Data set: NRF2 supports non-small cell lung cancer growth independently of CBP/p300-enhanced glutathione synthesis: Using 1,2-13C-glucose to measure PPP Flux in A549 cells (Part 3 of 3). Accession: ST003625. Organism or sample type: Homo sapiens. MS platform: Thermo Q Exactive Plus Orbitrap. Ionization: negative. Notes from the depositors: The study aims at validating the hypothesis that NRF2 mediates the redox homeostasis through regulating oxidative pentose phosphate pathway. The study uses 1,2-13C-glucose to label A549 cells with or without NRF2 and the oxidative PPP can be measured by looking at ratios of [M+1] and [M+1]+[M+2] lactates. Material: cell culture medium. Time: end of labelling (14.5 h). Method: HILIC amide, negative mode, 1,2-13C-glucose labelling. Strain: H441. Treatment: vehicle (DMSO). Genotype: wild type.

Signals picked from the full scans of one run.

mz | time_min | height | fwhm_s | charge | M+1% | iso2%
327.086 | 3.87 | 1.9e5 | 4 | - | - | -
249.100 | 3.87 | 1.8e5 | 6 | - | - | -
142.943 | 3.87 | 9.0e4 | 7 | - | - | -
279.094 | 3.88 | 7.7e5 | 2 | 1 | 11 | -
374.088 | 3.88 | 3.0e5 | 2 | - | - | -
172.108 | 3.88 | 2.6e5 | 2 | - | - | -
354.086 | 3.88 | 1.6e5 | 5 | - | - | -
247.990 | 3.88 | 1.3e5 | 4 | - | - | -
380.105 | 3.88 | 1.3e5 | 3 | - | - | -
119.025 | 3.88 | 1.2e5 | 3 | - | - | -
248.956 | 3.88 | 8.6e4 | 2 | - | - | -
314.030 | 3.88 | 8.5e4 | 2 | - | - | -
384.096 | 3.88 | 8.3e4 | 5 | - | - | -
330.032 | 3.88 | 5.9e5 | 4 | - | - | -
348.042 | 3.88 | 3.3e5 | 4 | - | - | -
302.055 | 3.88 | 2.3e5 | 7 | - | - | -
432.111 | 3.88 | 1.9e5 | 2 | - | - | -
402.085 | 3.88 | 1.3e5 | 2 | - | - | -
456.091 | 3.88 | 1.1e5 | 4 | - | - | -
402.100 | 3.88 | 1.0e5 | 2 | - | - | -
355.081 | 3.88 | 8.9e4 | 6 | - | - | -
299.105 | 3.88 | 8.7e4 | 3 | - | - | -
278.000 | 3.89 | 7.3e5 | 15 | - | - | -
252.978 | 3.89 | 1.2e5 | 6 | - | - | -
350.860 | 3.89 | 3.4e5 | 28 | - | - | -
117.021 | 3.89 | 2.8e5 | 3 | - | - | -
136.891 | 3.89 | 1.7e5 | 3 | - | - | -
130.991 | 3.89 | 1.7e5 | 16 | - | - | -
369.097 | 3.89 | 1.5e5 | 5 | - | - | -
341.102 | 3.89 | 8.8e4 | 3 | - | - | -
273.883 | 3.90 | 4.2e5 | 21 | - | - | -
90.046 | 3.90 | 3.6e5 | 4 | - | - | -
96.968 | 3.90 | 1.6e5 | 9 | - | - | -
135.055 | 3.90 | 1.5e5 | 9 | - | - | -
122.032 | 3.90 | 9.1e4 | 19 | - | - | -
399.126 | 3.90 | 8.8e4 | 3 | - | - | -
189.050 | 3.90 | 2.0e5 | 5 | - | - | -
224.040 | 3.90 | 1.5e5 | 2 | - | - | -
175.060 | 3.90 | 1.3e5 | 5 | - | - | -
248.990 | 3.90 | 1.2e5 | 6 | - | - | -
